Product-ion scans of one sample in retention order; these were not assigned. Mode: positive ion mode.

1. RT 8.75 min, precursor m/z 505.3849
mass: [97.1036, 109.0621, 119.0862, 165.0797, 188.1643, 193.0844, 197.1163, 198.0877, 235.1392, 255.2296, 307.1862, 344.2108, 399.2383, 457.2774, 503.2808, 503.3486, 503.4307, 503.5500, 505.3855]
height: [3, 3, 3, 3, 3, 2, 3, 3, 4, 3, 3, 3, 4, 2, 4, 2, 3, 4, 100]

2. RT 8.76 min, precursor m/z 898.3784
mass: [89.0610, 119.0522, 120.0565, 133.0865, 145.0655, 147.0468, 163.0784, 164.0818, 165.0584, 167.0547, 177.1095, 189.0932, 203.1218, 207.1044, 208.1053, 225.0442, 233.1245, 239.0961, 251.1302, 283.2640, 299.0583, 425.2578, 615.4165, 894.3420, 894.8419, 895.3363, 895.6161, 895.6732, 895.8376]
height: [63, 83, 15, 79, 19, 100, 71, 17, 21, 30, 39, 23, 15, 69, 18, 14, 14, 38, 37, 20, 19, 18, 16, 15, 56, 27, 18, 18, 29]

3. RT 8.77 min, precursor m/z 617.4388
mass: [125.0974, 149.0995, 155.1028, 157.1082, 212.1088, 229.1631, 235.0719, 235.1374, 243.1675, 247.2401, 275.2528, 283.2669, 291.1607, 317.2353, 331.1521, 333.1667, 333.2086, 334.1721, 335.1819, 343.2101, 343.2433, 345.1985, 349.9612, 361.1954, 361.2362, 362.2327, 363.2125, 411.3501, 416.8988, 427.3608, 499.3401, 501.3312, 503.3701, 615.4188, 615.5751, 617.4371]
height: [2, 2, 2, 2, 2, 2, 3, 2, 2, 3, 2, 2, 2, 2, 5, 22, 4, 3, 5, 3, 2, 2, 2, 2, 3, 2, 4, 3, 2, 2, 2, 2, 2, 9, 2, 100]

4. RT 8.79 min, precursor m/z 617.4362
mass: [125.1217, 151.1427, 166.1226, 167.1380, 173.0944, 189.1187, 195.0999, 195.1388, 203.1462, 205.0852, 211.0939, 237.0882, 245.1433, 262.1472, 263.1595, 283.2589, 305.2240, 307.2173, 331.1530, 332.1533, 333.1685, 334.1667, 335.1823, 359.2194, 361.2357, 363.2128, 364.2204, 400.2746, 409.3488, 410.3381, 476.1547, 496.8198, 539.9979, 557.4124, 615.4268, 617.4371]
height: [3, 2, 2, 2, 4, 2, 2, 2, 2, 2, 2, 2, 2, 2, 2, 2, 2, 2, 6, 3, 14, 6, 3, 2, 2, 7, 2, 2, 2, 2, 2, 2, 2, 3, 8, 100]

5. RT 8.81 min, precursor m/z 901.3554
mass: [89.0602, 119.0520, 121.0308, 133.0858, 145.0670, 147.0475, 163.0770, 165.0574, 167.0559, 177.1123, 189.0946, 207.1040, 221.1376, 225.0391, 233.1165, 239.0953, 251.1312, 295.1524, 299.0605, 615.4253, 897.6806, 898.6780, 899.6243, 899.6481, 899.6847, 901.3553]
height: [8, 14, 4, 20, 4, 19, 12, 6, 7, 7, 7, 15, 4, 6, 5, 7, 10, 4, 5, 5, 6, 7, 5, 6, 6, 100]

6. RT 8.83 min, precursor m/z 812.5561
mass: [87.0448, 117.0921, 153.0911, 165.0880, 165.1332, 169.0770, 175.1324, 187.1446, 203.1282, 207.1131, 233.1783, 249.1537, 261.1672, 262.1729, 262.2213, 263.1755, 278.2426, 283.1521, 283.2608, 284.2623, 291.1927, 303.1954, 319.2112, 359.2060, 469.2271, 475.2920, 496.3093, 509.4115, 529.3486, 532.3213, 591.3680, 649.4105, 707.4503, 770.6019, 809.5770, 812.5631]
height: [100, 19, 27, 22, 20, 17, 26, 17, 66, 23, 21, 19, 31, 19, 21, 22, 19, 22, 92, 22, 18, 19, 19, 33, 20, 22, 19, 26, 18, 22, 24, 21, 22, 21, 45, 25]

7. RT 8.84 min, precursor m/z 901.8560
mass: [89.0603, 119.0527, 120.0548, 133.0849, 145.0685, 147.0480, 159.1011, 163.0781, 167.0537, 177.1087, 189.0952, 207.1042, 239.0937, 251.1315, 615.4229, 899.6131, 899.6226, 899.6889, 900.3529, 901.8572]
height: [9, 22, 6, 16, 5, 19, 6, 16, 6, 5, 8, 22, 14, 7, 5, 8, 5, 8, 84, 100]

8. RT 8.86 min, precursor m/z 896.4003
mass: [89.0611, 119.0528, 120.0555, 133.0861, 134.0907, 145.0679, 147.0470, 148.0500, 149.0452, 163.0783, 165.0561, 167.0551, 177.1108, 189.0955, 191.0749, 207.1044, 208.1069, 221.0838, 225.0429, 239.0947, 251.1322, 255.2323, 295.1557, 299.0602, 355.0645, 893.3364, 893.8361, 894.3388, 894.8380]
height: [48, 100, 20, 83, 19, 24, 85, 15, 13, 86, 15, 29, 39, 23, 13, 89, 16, 14, 15, 32, 46, 12, 28, 17, 13, 58, 65, 74, 56]

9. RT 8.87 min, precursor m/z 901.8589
mass: [77.0067, 89.0605, 119.0525, 133.0860, 145.0704, 147.0467, 163.0800, 165.0550, 167.0556, 177.1124, 189.0947, 207.1040, 239.0958, 251.1320, 299.0620, 615.4266, 899.6251, 899.6895, 900.3547, 901.8569]
height: [3, 8, 16, 17, 6, 25, 15, 4, 10, 10, 3, 11, 7, 10, 4, 3, 7, 11, 84, 100]

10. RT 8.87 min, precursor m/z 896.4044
mass: [89.0602, 119.0525, 133.0859, 145.0679, 147.0476, 148.0487, 159.0995, 163.0787, 165.0582, 167.0548, 168.0581, 177.1115, 189.0950, 191.0738, 207.1050, 208.1057, 225.0434, 239.0937, 251.1292, 252.1352, 283.2649, 295.1544, 355.0713, 359.0271, 893.3406, 893.6630, 893.8383, 894.3376, 894.8384]
height: [59, 93, 95, 14, 88, 16, 23, 100, 16, 40, 12, 44, 51, 14, 100, 20, 17, 40, 52, 14, 17, 16, 16, 20, 30, 16, 77, 70, 66]

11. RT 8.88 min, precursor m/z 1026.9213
mass: [89.0609, 115.0748, 119.0535, 133.0871, 145.0709, 147.0477, 147.0867, 149.0443, 159.1008, 163.0787, 165.0566, 165.0793, 167.0545, 169.0516, 177.1121, 189.0927, 207.1055, 208.1084, 221.1397, 225.0423, 233.1208, 239.0961, 251.1310, 252.1344, 283.1790, 293.1766, 295.1619, 299.0610, 339.1790, 355.0701, 519.4020, 1023.9274, 1024.4312, 1024.9404, 1025.4188, 1026.9188]
height: [11, 8, 22, 36, 7, 32, 5, 10, 5, 17, 6, 5, 10, 6, 7, 10, 36, 7, 6, 9, 6, 16, 12, 5, 6, 6, 12, 6, 5, 7, 5, 12, 5, 9, 81, 100]

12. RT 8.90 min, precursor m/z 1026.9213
mass: [89.0605, 119.0529, 120.0522, 133.0862, 134.0878, 144.0793, 145.0694, 147.0477, 149.0441, 159.1039, 163.0777, 164.0791, 167.0548, 168.0578, 177.1113, 188.1017, 189.0931, 207.1042, 208.1057, 225.0415, 233.1211, 239.0931, 240.0942, 251.1316, 252.1351, 277.1444, 299.0655, 300.0583, 339.1838, 519.3968, 1023.4421, 1023.9387, 1024.4427, 1024.9431, 1025.4202, 1026.9194]
height: [15, 16, 7, 27, 6, 5, 8, 40, 7, 7, 22, 5, 7, 5, 12, 5, 10, 23, 5, 8, 9, 8, 4, 14, 4, 5, 6, 4, 5, 7, 6, 10, 5, 6, 63, 100]

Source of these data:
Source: Homo sapiens
Mass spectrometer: maXis
This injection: side: Right; method: reverse phase C18, ESI positive, maXis Impact HD; extract: methanol 100%; treatment: immunosuppressant therapy after organ transplant; clinical group: transplant recipients, chronic illness; time: lab visit; material: face skin swab
Data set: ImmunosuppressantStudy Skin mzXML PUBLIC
